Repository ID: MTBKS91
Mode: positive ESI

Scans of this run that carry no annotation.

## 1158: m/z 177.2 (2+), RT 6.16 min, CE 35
#Product m/z	rel. int.
151.1	13.1
168.7	100.0
203.2	19.0

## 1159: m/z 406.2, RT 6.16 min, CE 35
#Product m/z	rel. int.
209.1	4.9
259.2	100.0
277.1	7.5
388.2	11.6

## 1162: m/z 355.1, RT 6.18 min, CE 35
#Product m/z	rel. int.
163.1	100.0

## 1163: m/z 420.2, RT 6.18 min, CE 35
#Product m/z	rel. int.
133.1	4.3
145.1	9.9
162.9	8.0
187.0	6.0
205.2	12.6
217.0	11.8
223.1	4.1
235.1	4.0
241.0	11.8
253.0	13.9
258.3	4.5
259.0	36.8
270.8	32.5
277.1	14.1
288.0	6.1
294.4	25.3
295.0	100.0
402.7	11.6

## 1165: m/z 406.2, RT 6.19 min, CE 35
#Product m/z	rel. int.
209.1	5.2
259.1	100.0
277.1	8.8
388.2	13.2

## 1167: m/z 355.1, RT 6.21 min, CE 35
#Product m/z	rel. int.
163.0	100.0

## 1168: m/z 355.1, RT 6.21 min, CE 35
#Product m/z	rel. int.
163.1	100.0
164.0	84.1
281.3	8.9

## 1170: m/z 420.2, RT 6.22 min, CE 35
#Product m/z	rel. int.
133.0	4.3
145.0	7.4
163.1	6.5
187.1	4.0
205.1	9.7
216.9	8.8
222.9	4.7
240.9	15.9
253.0	11.6
259.0	36.1
270.9	21.7
277.0	13.0
288.2	4.2
294.9	100.0
384.9	6.9
402.6	9.7

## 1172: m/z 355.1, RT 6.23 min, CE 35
#Product m/z	rel. int.
163.0	100.0

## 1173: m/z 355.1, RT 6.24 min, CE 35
#Product m/z	rel. int.
163.0	100.0
164.0	97.0
281.3	8.7

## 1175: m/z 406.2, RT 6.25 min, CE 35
#Product m/z	rel. int.
209.2	7.9
259.2	100.0
277.0	10.2
388.1	14.1

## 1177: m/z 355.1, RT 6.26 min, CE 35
#Product m/z	rel. int.
163.0	100.0

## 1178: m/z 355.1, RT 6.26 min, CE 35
#Product m/z	rel. int.
129.2	4.7
163.1	100.0
164.0	87.2
210.3	4.0
281.3	13.8
337.4	4.6

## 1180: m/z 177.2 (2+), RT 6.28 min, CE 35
#Product m/z	rel. int.
145.1	13.8
151.1	14.8
168.7	100.0
203.2	23.4

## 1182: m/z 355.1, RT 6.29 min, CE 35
#Product m/z	rel. int.
157.0	4.6
163.0	100.0
175.0	16.9

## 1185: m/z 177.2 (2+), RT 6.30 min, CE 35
#Product m/z	rel. int.
145.0	15.3
151.1	8.5
168.8	100.0
203.2	13.7

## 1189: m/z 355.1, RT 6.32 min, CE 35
#Product m/z	rel. int.
157.1	14.0
163.0	100.0
175.0	53.9
283.1	9.1
336.8	12.3

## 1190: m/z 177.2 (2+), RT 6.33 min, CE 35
#Product m/z	rel. int.
145.0	16.3
151.1	13.8
168.7	100.0
203.2	20.9

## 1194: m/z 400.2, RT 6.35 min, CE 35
#Product m/z	rel. int.
145.1	5.3
162.9	13.8
217.0	4.2
220.8	4.5
241.0	4.3
250.3	6.5
251.0	50.6
259.0	33.6
276.9	9.1
294.9	100.0
346.8	4.6
353.4	4.7
382.7	22.0

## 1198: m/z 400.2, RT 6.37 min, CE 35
#Product m/z	rel. int.
145.0	4.6
163.0	14.0
241.0	4.0
250.3	6.9
250.9	46.8
259.0	32.4
276.9	9.6
294.9	100.0
346.7	5.0
382.7	23.5

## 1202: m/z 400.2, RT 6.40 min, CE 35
#Product m/z	rel. int.
145.1	6.4
163.0	16.1
217.0	4.5
220.9	4.8
250.9	64.5
259.0	37.6
277.0	9.6
294.4	15.1
295.1	100.0
346.7	7.8
382.8	31.4

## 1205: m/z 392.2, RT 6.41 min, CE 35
#Product m/z	rel. int.
213.1	100.0

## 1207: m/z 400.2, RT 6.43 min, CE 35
#Product m/z	rel. int.
145.0	5.8
163.0	14.2
220.8	5.4
250.9	62.2
259.1	27.8
277.1	6.3
294.8	100.0
346.5	7.2
382.7	28.6

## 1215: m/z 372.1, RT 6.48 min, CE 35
#Product m/z	rel. int.
259.0	4.7
353.4	6.3
354.2	16.5
355.0	100.0

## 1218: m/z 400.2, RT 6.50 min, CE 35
#Product m/z	rel. int.
145.1	4.4
162.9	11.8
250.2	6.8
251.0	50.3
259.0	22.0
294.9	100.0
382.2	11.2
382.9	35.0

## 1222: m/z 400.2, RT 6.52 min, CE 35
#Product m/z	rel. int.
145.0	4.5
162.9	10.7
250.8	56.2
258.9	16.6
294.9	100.0
382.1	14.2
382.8	37.3

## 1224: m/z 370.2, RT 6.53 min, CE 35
#Product m/z	rel. int.
241.2	9.9
295.1	100.0
335.1	13.1
352.2	48.9
353.0	22.2

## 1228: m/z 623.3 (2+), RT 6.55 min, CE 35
#Product m/z	rel. int.
195.1	8.2
294.4	4.8
295.2	7.8
325.0	6.4
411.3	20.3
442.2	4.4
456.8	7.3
461.3	15.0
550.5	6.8
579.3	38.2
580.4	9.6
591.3	10.5
592.5	6.4
600.3	4.8
605.3	18.8
606.2	5.9
610.5	31.2
614.4	6.5
667.4	11.7
772.5	100.0
990.0	6.4

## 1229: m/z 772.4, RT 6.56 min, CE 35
#Product m/z	rel. int.
592.5	13.6
754.4	100.0

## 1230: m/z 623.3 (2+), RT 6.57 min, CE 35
#Product m/z	rel. int.
294.9	17.5
456.8	7.8
610.4	29.1
611.3	6.3
772.4	100.0
773.4	34.2

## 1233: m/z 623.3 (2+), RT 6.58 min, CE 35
#Product m/z	rel. int.
295.0	13.2
411.2	19.9
443.4	5.7
456.7	8.6
461.4	9.8
525.9	5.4
579.4	7.4
591.5	6.2
605.3	24.7
610.5	37.0
614.8	5.7
667.3	4.9
736.4	6.1
772.4	100.0
989.7	7.4

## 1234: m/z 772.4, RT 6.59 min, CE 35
#Product m/z	rel. int.
592.5	14.5
754.4	100.0

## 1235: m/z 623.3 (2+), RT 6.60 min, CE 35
#Product m/z	rel. int.
295.0	20.2
325.0	7.0
411.2	6.3
456.8	11.5
579.2	4.5
610.5	30.1
611.5	5.0
772.4	100.0
773.6	41.1

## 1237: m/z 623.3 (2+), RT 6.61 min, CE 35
#Product m/z	rel. int.
195.2	7.9
213.1	4.3
294.9	16.6
324.9	10.2
411.2	34.3
456.5	7.6
461.1	10.7
488.9	11.8
494.4	5.8
503.1	4.5
576.4	6.8
579.5	23.5
591.4	8.1
605.3	29.1
610.3	44.4
614.2	7.8
667.5	6.4
692.7	4.4
718.2	4.4
772.5	100.0

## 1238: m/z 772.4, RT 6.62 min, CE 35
#Product m/z	rel. int.
592.5	14.6
754.5	100.0

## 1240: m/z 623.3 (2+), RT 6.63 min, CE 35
#Product m/z	rel. int.
295.0	8.8
325.0	7.4
411.4	10.0
443.0	5.0
456.6	16.8
605.3	6.9
606.4	6.8
610.5	38.2
754.5	4.5
772.4	100.0
773.5	7.3

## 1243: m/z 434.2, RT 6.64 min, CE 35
#Product m/z	rel. int.
145.0	10.1
147.1	7.1
163.0	19.4
201.2	17.4
216.9	11.2
219.1	18.4
231.1	5.5
241.1	12.7
255.0	45.1
258.9	55.8
277.0	19.7
284.9	67.8
294.9	100.0
302.1	6.8
416.4	4.6

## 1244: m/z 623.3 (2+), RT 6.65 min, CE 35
#Product m/z	rel. int.
195.2	11.7
379.2	10.6
389.3	8.7
397.2	17.8
411.4	77.7
420.3	8.2
431.2	9.3
440.4	8.5
442.4	9.5
460.8	17.4
461.4	15.9
462.4	11.0
489.0	9.2
494.4	8.5
502.4	10.4
549.9	8.7
562.7	20.2
579.5	11.0
587.8	7.9
591.3	13.3
605.2	100.0
606.6	8.8
610.5	26.3
614.4	16.6
772.4	71.0
828.5	13.6
831.4	20.0
849.3	12.0

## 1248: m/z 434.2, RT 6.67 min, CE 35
#Product m/z	rel. int.
145.0	9.9
147.1	6.3
163.0	18.6
165.2	4.3
201.1	19.5
216.9	11.4
219.1	18.0
223.0	4.8
231.1	4.7
240.9	12.7
255.0	44.0
259.0	53.2
277.0	18.3
284.4	6.5
285.1	58.2
294.8	100.0
302.1	7.0
416.5	6.1

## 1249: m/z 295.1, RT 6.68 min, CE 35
#Product m/z	rel. int.
97.1	15.0
115.1	46.5
127.1	10.6
132.8	15.9
145.0	12.8
163.0	36.5
216.9	20.4
223.0	6.8
240.3	12.3
241.1	23.1
248.9	4.3
258.9	100.0
277.0	61.8

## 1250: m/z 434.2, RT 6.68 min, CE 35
#Product m/z	rel. int.
144.9	9.9
147.1	5.6
148.0	5.9
160.1	5.7
162.9	24.4
164.0	12.2
189.2	6.1
201.1	14.4
202.1	22.7
217.0	17.4
218.0	10.1
219.1	12.3
220.1	24.2
241.1	12.2
242.1	12.2
255.0	31.1
256.1	58.0
258.9	51.9
260.0	53.9
276.9	18.2
278.0	20.9
284.9	33.0
286.0	76.2
295.0	86.9
295.9	100.0
303.2	7.9
417.1	16.0
417.8	9.5

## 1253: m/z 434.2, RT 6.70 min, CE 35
#Product m/z	rel. int.
145.0	9.2
147.1	6.8
159.1	4.3
163.0	18.9
201.1	21.8
217.0	11.3
219.1	20.0
222.9	4.9
231.1	6.3
241.0	13.5
255.0	50.5
258.9	63.1
277.1	21.0
284.9	71.4
294.4	16.2
295.1	100.0
302.2	7.1
416.2	6.4
416.9	4.7

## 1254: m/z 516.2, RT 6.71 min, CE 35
#Product m/z	rel. int.
213.0	7.8
230.9	35.2
248.9	19.3
308.2	16.2
357.1	7.9
374.4	12.7
375.1	26.6
392.3	15.0
392.9	100.0
410.3	41.9
411.0	81.8
480.8	4.4
497.8	5.3
499.1	10.5

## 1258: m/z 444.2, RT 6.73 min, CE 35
#Product m/z	rel. int.
144.9	8.6
163.0	20.8
264.8	100.0
325.0	26.7
425.6	4.2
426.6	18.9

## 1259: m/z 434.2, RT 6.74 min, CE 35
#Product m/z	rel. int.
145.1	9.8
147.1	4.3
162.9	16.8
201.2	14.0
217.0	7.5
219.1	15.6
231.1	5.9
241.0	11.2
254.9	34.0
258.3	5.7
259.1	36.3
277.1	12.0
284.4	8.5
285.0	64.9
294.9	100.0
302.0	9.0
416.1	4.5
416.8	9.4

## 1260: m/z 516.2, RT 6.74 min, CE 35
#Product m/z	rel. int.
213.0	6.3
231.0	32.1
249.0	18.2
308.1	10.7
356.9	5.9
374.9	30.1
392.3	16.2
393.0	91.3
410.1	11.8
410.8	100.0
498.2	16.8
499.1	11.4

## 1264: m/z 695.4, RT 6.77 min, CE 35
#Product m/z	rel. int.
221.3	8.3
222.2	61.0
236.2	4.7
293.2	100.0
457.3	34.3
474.4	53.8
513.4	17.1
531.4	55.1
677.4	16.0
678.5	42.2

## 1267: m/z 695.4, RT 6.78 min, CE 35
#Product m/z	rel. int.
221.5	11.7
222.2	65.3
236.1	4.6
293.2	100.0
457.2	32.8
474.3	54.6
513.4	17.4
531.4	56.2
677.5	14.2
678.4	39.5

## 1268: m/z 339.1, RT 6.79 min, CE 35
#Product m/z	rel. int.
147.1	100.0

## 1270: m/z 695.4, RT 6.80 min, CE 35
#Product m/z	rel. int.
221.2	7.8
222.2	77.2
223.2	11.0
236.2	4.7
293.2	100.0
294.3	21.2
457.3	28.0
458.3	10.3
474.4	46.7
475.3	18.5
513.5	12.4
514.4	5.8
531.3	49.2
532.4	22.8
677.6	15.8
678.4	35.2
679.4	22.7

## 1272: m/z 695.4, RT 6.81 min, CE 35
#Product m/z	rel. int.
221.5	11.9
222.2	67.4
236.2	5.0
293.3	100.0
457.3	34.4
474.4	59.9
513.3	17.9
531.4	60.6
677.5	18.5
678.4	44.9
